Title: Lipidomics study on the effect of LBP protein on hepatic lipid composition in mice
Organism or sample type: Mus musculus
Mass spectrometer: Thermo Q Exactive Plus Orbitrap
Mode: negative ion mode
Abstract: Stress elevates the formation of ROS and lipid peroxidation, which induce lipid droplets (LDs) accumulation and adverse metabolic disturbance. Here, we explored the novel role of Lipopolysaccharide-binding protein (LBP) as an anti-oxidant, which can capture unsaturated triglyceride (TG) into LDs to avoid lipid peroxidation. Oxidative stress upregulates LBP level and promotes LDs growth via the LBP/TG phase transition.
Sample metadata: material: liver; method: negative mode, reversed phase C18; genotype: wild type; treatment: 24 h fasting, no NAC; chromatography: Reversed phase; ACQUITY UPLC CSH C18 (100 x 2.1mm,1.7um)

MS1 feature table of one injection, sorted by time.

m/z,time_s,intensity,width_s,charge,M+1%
656.7150,2,1.6e5,5,1,28
252.9161,2,1.1e5,6,-,-
266.9682,2,1.0e5,5,-,-
348.8589,2,9.5e4,6,-,-
225.8969,4,5.9e5,10,-,-
239.9491,4,4.9e5,10,-,-
227.8940,4,2.0e5,10,-,-
241.9461,4,1.6e5,10,-,-
394.8906,12,1.1e5,19,-,-
215.8680,20,3.1e5,10,-,-
217.8650,20,1.9e5,10,-,-
229.9202,20,1.1e5,8,-,-
212.9104,32,2.5e5,36,-,-
228.8534,33,1.3e5,27,-,-
243.9134,36,8.5e4,26,-,-
303.8982,40,1.7e5,26,1,24
287.9033,40,1.2e5,29,-,-
274.8955,40,1.0e5,25,-,-
417.8757,41,1.5e6,22,-,-
299.7761,41,6.3e5,22,1,33
259.9005,41,4.3e5,25,-,-
242.9056,41,3.9e5,27,-,-
215.8455,41,3.9e5,26,-,-
202.8569,41,3.4e5,25,-,-
201.8497,41,2.8e5,23,-,-
312.8360,41,2.0e5,22,1,24
256.9061,41,2.0e5,25,1,14
216.8533,41,1.6e5,26,-,-
358.8258,41,1.4e5,23,1,39
260.8984,41,1.2e5,23,-,-
297.7816,41,1.1e5,20,-,-
283.7812,41,1.1e5,20,-,-
243.9058,41,9.1e4,26,-,-
385.8858,43,1.3e5,20,-,-
201.8585,49,1.2e6,25,1,5
200.8513,49,9.4e5,23,-,-
418.8763,49,5.9e5,22,1,37
340.9400,49,5.0e5,22,1,30
300.7840,49,3.5e5,23,-,-
415.8813,49,2.5e5,22,-,-
